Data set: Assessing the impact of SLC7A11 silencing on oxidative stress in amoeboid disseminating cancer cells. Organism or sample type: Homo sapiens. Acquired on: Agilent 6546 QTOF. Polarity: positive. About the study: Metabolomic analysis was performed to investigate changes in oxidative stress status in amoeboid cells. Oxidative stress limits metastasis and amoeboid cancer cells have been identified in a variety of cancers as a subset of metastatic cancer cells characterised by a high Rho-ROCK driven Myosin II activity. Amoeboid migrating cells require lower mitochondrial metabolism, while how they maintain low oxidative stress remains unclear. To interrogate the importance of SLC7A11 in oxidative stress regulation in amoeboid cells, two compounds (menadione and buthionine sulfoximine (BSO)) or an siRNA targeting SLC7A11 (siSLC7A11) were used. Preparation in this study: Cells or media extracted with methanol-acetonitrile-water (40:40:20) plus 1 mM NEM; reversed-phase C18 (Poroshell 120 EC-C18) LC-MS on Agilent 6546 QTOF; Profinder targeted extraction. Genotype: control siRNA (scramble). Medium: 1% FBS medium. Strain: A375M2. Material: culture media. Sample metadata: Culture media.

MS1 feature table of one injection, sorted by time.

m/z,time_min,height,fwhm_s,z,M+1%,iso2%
303.069,8.93,1.0e4,5,-,-,-
197.362,8.93,1.0e4,6,-,-,-
654.984,8.93,1.0e4,7,-,-,-
463.045,8.93,8.9e3,7,-,-,-
737.111,8.93,8.6e3,5,1,34,-
327.083,8.93,8.4e3,7,-,-,-
815.307,8.93,8.3e3,4,-,-,-
743.125,8.93,8.2e3,6,-,-,-
197.378,8.93,8.1e3,5,-,-,-
472.136,8.93,7.7e3,6,-,-,-
530.207,8.93,6.7e3,5,-,-,-
182.103,8.93,6.6e3,6,-,-,-
485.037,8.93,6.4e3,8,-,-,-
127.122,8.93,6.2e3,6,-,-,-
716.210,8.93,6.1e3,7,-,-,-
913.073,8.93,6.0e3,6,-,-,-
267.063,8.94,1.1e4,7,-,-,-
225.121,8.94,9.2e3,7,-,-,-
108.080,8.94,9.0e3,7,-,-,-
142.085,8.94,6.9e3,7,-,-,-
676.964,8.94,6.1e3,8,-,-,-
566.840,8.96,6.4e3,23,-,-,-
444.184,8.98,1.7e4,6,1,32,-
171.111,8.98,1.0e4,5,-,-,-
193.093,8.98,6.8e3,4,-,-,-
308.191,8.98,6.6e3,6,-,-,-
680.188,8.99,1.1e4,16,-,-,-
218.938,8.99,1.1e4,18,-,-,-
122.070,8.99,1.1e4,11,-,-,-
123.078,8.99,1.0e4,7,-,-,-
176.969,9.01,2.8e4,11,-,-,-
438.138,9.01,1.8e4,18,-,-,-
214.926,9.01,1.4e4,12,-,-,-
298.868,9.01,1.2e4,10,-,-,-
196.915,9.01,1.0e4,21,-,-,-
434.842,9.01,1.0e4,22,-,-,-
109.942,9.01,6.9e3,10,-,-,-
102.942,9.01,6.3e3,9,-,-,-
126.935,9.01,6.0e3,17,-,-,-
390.879,9.03,3.2e4,19,-,-,-
198.939,9.03,1.4e4,20,-,-,-
117.930,9.03,1.0e4,11,-,-,-
246.932,9.03,8.8e3,18,-,-,-
282.890,9.03,6.3e3,12,-,-,-
428.825,9.04,1.9e4,10,-,-,-
694.859,9.04,1.6e4,5,2,53,-
164.984,9.04,1.0e4,7,-,-,-
694.608,9.04,9.7e3,5,2,134,-
244.152,9.04,6.7e3,7,-,-,-
102.924,9.06,3.0e4,10,-,-,-
116.940,9.06,2.5e4,12,-,-,-
450.154,9.06,1.6e4,5,1,23,-
223.139,9.06,1.2e4,6,-,-,-
218.887,9.06,1.1e4,14,-,-,-
140.949,9.06,9.2e3,11,-,-,-
258.879,9.06,8.5e3,9,-,-,-
128.026,9.06,6.9e3,5,-,-,-
561.717,9.06,6.6e3,5,-,-,-
701.640,9.06,6.2e3,8,-,-,-
302.890,9.06,6.1e3,12,-,-,-
211.142,9.08,4.1e4,11,1,15,-
136.049,9.08,3.5e4,10,1,9,-
236.898,9.08,3.1e4,12,-,-,-
412.859,9.08,1.7e4,36,-,-,-
180.928,9.08,1.6e4,12,-,-,-
561.515,9.08,7.9e3,6,-,-,-
464.169,9.08,6.4e3,9,-,-,-
599.384,9.08,6.3e3,7,-,-,-
134.095,9.09,1.6e4,6,-,-,-
166.084,9.09,1.2e4,3,-,-,-
776.796,9.09,6.2e3,4,-,-,-
120.080,9.11,4.0e4,20,1,15,-
634.346,9.11,1.7e4,5,2,39,-
634.093,9.11,1.5e4,6,2,79,-
295.126,9.11,1.4e4,7,-,-,-
317.108,9.11,6.6e3,7,-,-,-
128.001,9.13,1.9e4,8,-,-,-
182.020,9.13,1.1e4,8,-,-,-
339.084,9.13,1.1e4,8,-,-,-
346.137,9.13,9.8e3,12,-,-,-
112.006,9.13,8.8e3,9,-,-,-
407.953,9.13,8.6e3,6,-,-,-
112.977,9.13,6.1e3,8,-,-,-
220.933,9.14,4.2e4,8,-,-,-
353.066,9.14,4.0e4,5,1,17,-
347.050,9.14,3.6e4,6,1,12,-
122.044,9.14,3.6e4,8,-,-,-
281.078,9.14,3.3e4,5,1,15,-
309.102,9.14,2.9e4,7,-,-,-
395.920,9.14,2.7e4,7,1,11,-
331.072,9.14,2.1e4,6,1,35,-
506.071,9.14,1.9e4,5,1,27,-
538.977,9.14,1.9e4,6,1,19,-
100.010,9.14,1.8e4,15,1,14,-
512.088,9.14,1.7e4,5,-,-,-
341.996,9.14,1.7e4,7,1,27,30
401.936,9.14,1.6e4,6,-,-,-
518.105,9.14,1.5e4,5,-,-,-
490.095,9.14,1.5e4,5,1,39,-
385.970,9.14,1.3e4,6,-,-,-
523.002,9.14,1.2e4,6,1,31,-
253.061,9.14,1.2e4,5,-,-,-
202.923,9.14,1.2e4,23,-,-,-
144.038,9.14,1.2e4,6,-,-,-
544.992,9.14,1.1e4,5,-,-,-
566.975,9.14,1.1e4,6,-,-,-
363.978,9.14,1.0e4,7,-,-,-
365.967,9.14,1.0e4,6,-,-,-
100.027,9.14,1.0e4,16,-,-,-
440.110,9.14,1.0e4,13,-,-,-
265.101,9.14,1.0e4,5,-,-,-
124.059,9.14,9.9e3,8,-,-,-
501.031,9.14,9.3e3,5,-,-,-
617.142,9.14,8.7e3,8,-,-,-
204.001,9.14,8.4e3,6,-,-,-
682.033,9.14,8.2e3,5,-,-,-
396.895,9.14,7.6e3,18,-,-,-
496.110,9.14,7.3e3,4,1,41,-
555.914,9.14,7.1e3,7,-,-,-
577.896,9.14,7.0e3,6,-,-,-
363.991,9.14,6.5e3,5,-,-,-
571.882,9.14,6.2e3,7,-,-,-
418.876,9.14,6.1e3,11,-,-,-
363.159,9.16,1.6e4,7,1,21,-
468.125,9.16,1.4e4,5,-,-,-
343.985,9.16,1.3e4,7,-,-,-
120.988,9.16,1.1e4,8,-,-,-
143.995,9.16,1.0e4,8,-,-,-
329.061,9.16,1.0e4,5,-,-,-
357.074,9.18,2.0e4,13,-,-,-
631.187,9.18,6.7e3,5,-,-,-
472.153,9.19,1.9e4,9,1,44,25
615.193,9.19,9.2e3,11,1,38,-
102.090,9.19,8.4e3,7,-,-,-
686.070,9.19,7.0e3,9,1,44,-
736.916,9.19,6.8e3,10,-,-,-
390.155,9.19,6.5e3,5,-,-,-
670.039,9.19,5.9e3,5,-,-,-
664.092,9.21,1.2e4,7,-,-,-
794.247,9.21,9.1e3,5,-,-,-
117.056,9.21,8.3e3,7,-,-,-
193.093,9.21,7.9e3,6,-,-,-
491.285,9.21,7.7e3,4,-,-,-
145.066,9.21,7.3e3,10,-,-,-
233.126,9.21,6.6e3,5,-,-,-
289.117,9.21,6.1e3,6,-,-,-
338.078,9.21,6.1e3,9,-,-,-
147.043,9.23,4.5e4,6,1,11,-
120.043,9.23,3.9e4,6,1,12,-
351.090,9.23,3.2e4,8,1,23,-
279.131,9.23,2.1e4,6,1,19,-
105.044,9.23,2.0e4,7,-,-,-
146.059,9.23,1.8e4,8,-,-,-
108.055,9.23,1.6e4,6,-,-,-
162.090,9.23,1.6e4,6,-,-,-
121.064,9.23,1.5e4,6,-,-,-
345.073,9.23,1.5e4,6,-,-,-
106.064,9.23,1.4e4,6,-,-,-
696.998,9.23,1.4e4,6,1,25,-
827.153,9.23,1.4e4,5,1,49,-
505.057,9.23,1.3e4,7,-,-,-
651.192,9.23,1.3e4,6,1,36,-
118.064,9.23,1.3e4,8,-,-,-
635.223,9.23,1.2e4,5,1,43,-
543.014,9.23,1.2e4,9,-,-,-
133.051,9.23,8.9e3,5,-,-,-
208.095,9.23,8.9e3,5,-,-,-
507.048,9.23,8.5e3,5,-,-,-
137.058,9.23,7.7e3,6,-,-,-
143.080,9.23,7.6e3,6,-,-,-
718.975,9.23,7.4e3,6,-,-,-
118.040,9.23,7.2e3,7,-,-,-
849.137,9.23,7.0e3,5,-,-,-
558.982,9.23,6.8e3,6,-,-,-
374.914,9.23,6.4e3,7,-,-,-
243.168,9.24,2.0e4,5,-,-,-
471.350,9.24,8.8e3,4,-,-,-
891.449,9.24,8.7e3,6,-,-,-
891.698,9.24,8.6e3,5,-,-,-
422.137,9.24,8.4e3,5,-,-,-
174.021,9.24,7.4e3,9,-,-,-
510.111,9.24,6.3e3,8,-,-,-
289.173,9.26,1.8e4,5,-,-,-
408.166,9.28,4.3e4,8,1,27,9
330.063,9.28,1.0e4,11,-,-,-
390.130,9.29,1.2e4,10,1,31,-
520.295,9.29,1.1e4,5,3,100,-
457.261,9.29,8.1e3,9,-,-,-
127.065,9.29,7.0e3,5,-,-,-
227.136,9.29,6.8e3,5,-,-,-
438.094,9.29,6.7e3,13,-,-,-
779.939,9.31,2.4e4,6,2,97,-
310.092,9.31,1.3e4,5,-,-,-
347.050,9.31,1.3e4,6,-,-,-
331.071,9.31,1.3e4,5,-,-,-
353.067,9.31,1.2e4,5,-,-,-
309.103,9.31,1.0e4,5,-,-,-
401.936,9.31,9.9e3,6,-,-,-
261.066,9.31,7.0e3,5,-,-,-
512.089,9.31,6.1e3,4,-,-,-
188.037,9.33,1.1e4,8,-,-,-
659.157,9.33,1.0e4,9,1,48,-
835.118,9.33,7.9e3,10,1,40,-
660.148,9.34,8.3e3,6,-,-,-
497.187,9.34,7.5e3,6,-,-,-
924.984,9.34,7.0e3,6,-,-,-
740.185,9.34,6.9e3,5,-,-,-
438.146,9.34,6.5e3,23,-,-,-
824.930,9.34,5.9e3,4,-,-,-
665.173,9.34,5.9e3,9,-,-,-
316.209,9.36,2.6e4,6,1,21,-
114.090,9.36,2.2e4,11,-,-,-
102.925,9.36,2.0e4,8,-,-,-
180.928,9.36,1.3e4,11,-,-,-
501.311,9.36,8.8e3,4,-,-,-
298.868,9.36,8.7e3,7,-,-,-
196.915,9.36,8.0e3,8,-,-,-
434.123,9.36,7.6e3,7,-,-,-
109.942,9.36,7.5e3,10,-,-,-
347.128,9.36,6.8e3,8,-,-,-
740.383,9.36,6.2e3,5,-,-,-
330.082,9.38,1.5e4,9,2,28,-
214.926,9.38,1.1e4,8,-,-,-
620.208,9.38,1.0e4,9,-,-,-
246.932,9.38,8.3e3,15,-,-,-
367.121,9.38,5.9e3,9,-,-,-
187.095,9.39,4.5e4,5,1,9,-
243.085,9.39,2.7e4,5,-,-,-
690.227,9.39,2.7e4,7,1,36,-
712.207,9.39,6.5e3,9,-,-,-
256.113,9.39,6.4e3,5,-,-,-
425.210,9.39,6.2e3,8,-,-,-
521.035,9.41,1.5e4,5,-,-,-
351.090,9.41,1.4e4,5,-,-,-
406.169,9.41,1.3e4,7,-,-,-
407.262,9.41,9.0e3,4,-,-,-
454.125,9.41,8.7e3,5,-,-,-
355.169,9.41,8.2e3,4,-,-,-
523.154,9.43,3.1e4,4,1,21,-
635.226,9.43,2.9e4,5,1,38,-
501.174,9.43,2.7e4,9,1,29,-
506.290,9.43,2.6e4,4,1,34,-
369.110,9.43,1.9e4,4,-,-,-
322.134,9.43,1.8e4,5,-,-,-
605.148,9.43,1.7e4,6,1,27,-
311.155,9.43,1.6e4,5,-,-,-
759.120,9.43,1.5e4,6,1,48,-
341.111,9.43,1.4e4,4,-,-,-
484.309,9.43,1.2e4,6,-,-,-
951.056,9.43,1.1e4,5,-,-,-
857.686,9.43,1.1e4,4,2,92,-
615.192,9.43,1.0e4,7,-,-,-
407.184,9.43,9.5e3,11,-,-,-
675.412,9.43,9.2e3,5,-,-,-
797.072,9.43,8.5e3,4,-,-,-
813.042,9.43,8.0e3,4,-,-,-
781.109,9.43,7.5e3,4,-,-,-
858.184,9.43,6.8e3,5,-,-,-
863.183,9.43,6.5e3,5,-,-,-
147.043,9.44,2.2e4,7,-,-,-
243.168,9.44,2.0e4,5,-,-,-
289.173,9.44,1.7e4,5,-,-,-
776.096,9.44,1.6e4,6,-,-,-
108.055,9.44,1.4e4,7,-,-,-
106.064,9.44,1.4e4,7,-,-,-
105.044,9.44,1.3e4,7,-,-,-
146.058,9.44,1.1e4,8,-,-,-
118.064,9.44,1.1e4,7,-,-,-
905.251,9.44,1.1e4,6,-,-,-
857.936,9.44,9.6e3,5,-,-,-
842.925,9.44,9.3e3,4,-,-,-
419.130,9.44,8.7e3,6,-,-,-
133.051,9.44,8.4e3,8,-,-,-
1337.273,9.44,7.8e3,17,-,-,-
1025.288,9.44,6.6e3,4,2,89,-
120.051,9.44,6.4e3,6,-,-,-
722.506,9.44,6.0e3,5,-,-,-
842.748,9.44,5.9e3,5,3,99,-
119.048,9.46,3.6e4,7,-,-,-
251.100,9.46,3.5e4,6,1,15,-
120.043,9.46,3.5e4,7,-,-,-
593.211,9.46,2.2e4,10,-,-,-
996.315,9.46,1.3e4,18,-,-,-
279.131,9.46,1.2e4,6,-,-,-
1297.324,9.46,1.1e4,19,-,-,-
162.090,9.46,1.1e4,7,-,-,-
121.063,9.46,7.8e3,7,-,-,-
117.056,9.46,7.3e3,5,-,-,-
255.078,9.46,6.0e3,4,-,-,-
696.532,9.48,1.1e4,5,-,-,-
130.158,9.48,9.5e3,6,-,-,-
957.274,9.48,8.4e3,4,-,-,-
957.471,9.48,7.7e3,4,-,-,-
797.724,9.48,7.4e3,6,3,86,-
797.895,9.48,7.2e3,5,-,-,-
1196.334,9.48,6.7e3,4,-,-,-
1196.584,9.48,5.9e3,6,-,-,-
790.809,9.49,1.0e4,5,-,-,-
794.597,9.49,7.8e3,5,-,-,-
658.837,9.49,6.7e3,4,-,-,-
853.260,9.49,6.5e3,11,-,-,-
993.246,9.49,6.4e3,5,-,-,-
169.132,9.51,4.0e4,6,1,15,-
143.080,9.51,3.4e4,7,1,9,-
987.752,9.51,3.0e4,6,-,-,-
987.501,9.51,2.5e4,5,2,91,-
790.401,9.51,1.8e4,6,-,-,-
124.074,9.51,1.8e4,6,-,-,-
141.064,9.51,1.5e4,7,-,-,-
790.202,9.51,1.4e4,6,-,-,-
790.602,9.51,1.3e4,6,-,-,-
988.255,9.51,1.3e4,6,-,-,-
215.137,9.51,1.2e4,7,-,-,-
987.252,9.51,1.1e4,6,-,-,-
179.116,9.51,8.7e3,6,-,-,-
795.001,9.51,7.6e3,5,-,-,-
101.070,9.51,7.2e3,6,-,-,-
113.070,9.51,7.1e3,7,-,-,-
993.495,9.51,6.5e3,5,-,-,-
1316.329,9.51,6.3e3,5,3,121,-
155.116,9.53,3.9e4,7,-,-,-
110.059,9.53,1.7e4,13,-,-,-
198.100,9.53,8.7e3,5,-,-,-
790.800,9.53,7.2e3,5,-,-,-
144.100,9.53,5.9e3,12,-,-,-
169.095,9.54,2.1e4,7,-,-,-
247.109,9.54,1.6e4,7,-,-,-
155.080,9.54,1.1e4,12,-,-,-
337.025,9.54,6.3e3,5,-,-,-
128.069,9.56,4.2e4,16,-,-,-
227.100,9.56,2.9e4,7,1,17,-
202.051,9.56,2.2e4,9,-,-,-
297.085,9.56,2.2e4,6,-,-,-
561.495,9.56,1.5e4,15,2,53,-
139.085,9.56,1.4e4,6,-,-,-
239.082,9.56,1.3e4,16,-,-,-
199.105,9.56,9.8e3,6,-,-,-
209.100,9.56,8.5e3,9,-,-,-
176.072,9.56,8.1e3,5,-,-,-
199.069,9.56,6.5e3,6,-,-,-
561.684,9.56,6.3e3,10,3,153,-
561.513,9.56,6.2e3,11,3,120,-
153.064,9.56,6.0e3,8,-,-,-
563.312,9.58,3.9e4,13,-,-,-
343.097,9.58,1.2e4,10,-,-,-
142.030,9.58,1.2e4,17,-,-,-
561.530,9.58,9.1e3,14,3,112,-
295.072,9.58,8.6e3,14,-,-,-
184.063,9.58,7.6e3,8,-,-,-
340.256,9.58,7.0e3,6,-,-,-
362.238,9.59,3.5e4,7,1,18,-
1122.430,9.59,2.5e4,7,1,54,19
156.064,9.59,2.1e4,14,-,-,-
240.121,9.59,1.9e4,5,-,-,-
289.086,9.59,1.5e4,9,-,-,-
561.637,9.59,1.4e4,14,3,62,-
611.480,9.59,1.3e4,5,-,-,-
313.082,9.59,1.1e4,17,-,-,-
561.986,9.59,1.1e4,13,-,-,-
561.758,9.59,1.0e4,11,3,118,-
561.553,9.59,9.7e3,17,3,72,-
561.697,9.59,9.2e3,16,3,106,-
561.670,9.59,9.1e3,14,3,88,-
561.904,9.59,9.0e3,9,1,34,-
561.804,9.59,8.5e3,18,-,-,-
991.501,9.59,8.2e3,5,-,-,-
793.211,9.59,8.2e3,6,-,-,-
108.043,9.59,8.0e3,18,-,-,-
136.038,9.59,7.9e3,15,-,-,-
561.935,9.59,7.8e3,15,-,-,-
561.618,9.59,7.6e3,12,3,106,-
1118.357,9.59,7.5e3,13,1,77,-
160.041,9.59,7.3e3,17,-,-,-
561.813,9.59,7.3e3,6,1,57,-
561.746,9.59,6.1e3,14,-,-,-
778.923,9.59,6.0e3,5,2,73,-
561.656,9.59,5.9e3,13,3,145,-
113.004,9.61,3.3e4,15,-,-,-
585.216,9.61,1.9e4,10,-,-,-
186.056,9.61,1.7e4,15,-,-,-
306.096,9.61,1.5e4,16,-,-,-
130.049,9.61,1.4e4,18,-,-,-
422.137,9.61,1.3e4,7,-,-,-
216.121,9.61,1.2e4,11,-,-,-
991.255,9.61,1.2e4,4,-,-,-
184.041,9.61,1.2e4,16,-,-,-
991.002,9.61,1.0e4,6,2,81,-
561.581,9.61,9.7e3,15,3,78,-
669.485,9.61,9.5e3,5,-,-,-
372.107,9.61,8.4e3,9,-,-,-
974.303,9.61,8.0e3,6,1,49,-
561.790,9.61,6.9e3,10,-,-,-
260.088,9.61,6.7e3,15,-,-,-
291.091,9.61,6.2e3,12,-,-,-
1142.343,9.63,3.5e4,10,-,-,-
413.099,9.63,2.0e4,9,-,-,-
464.170,9.63,1.8e4,6,-,-,-
561.465,9.63,1.7e4,17,2,51,-
974.702,9.63,1.5e4,5,-,-,-
812.252,9.63,1.5e4,7,2,49,-
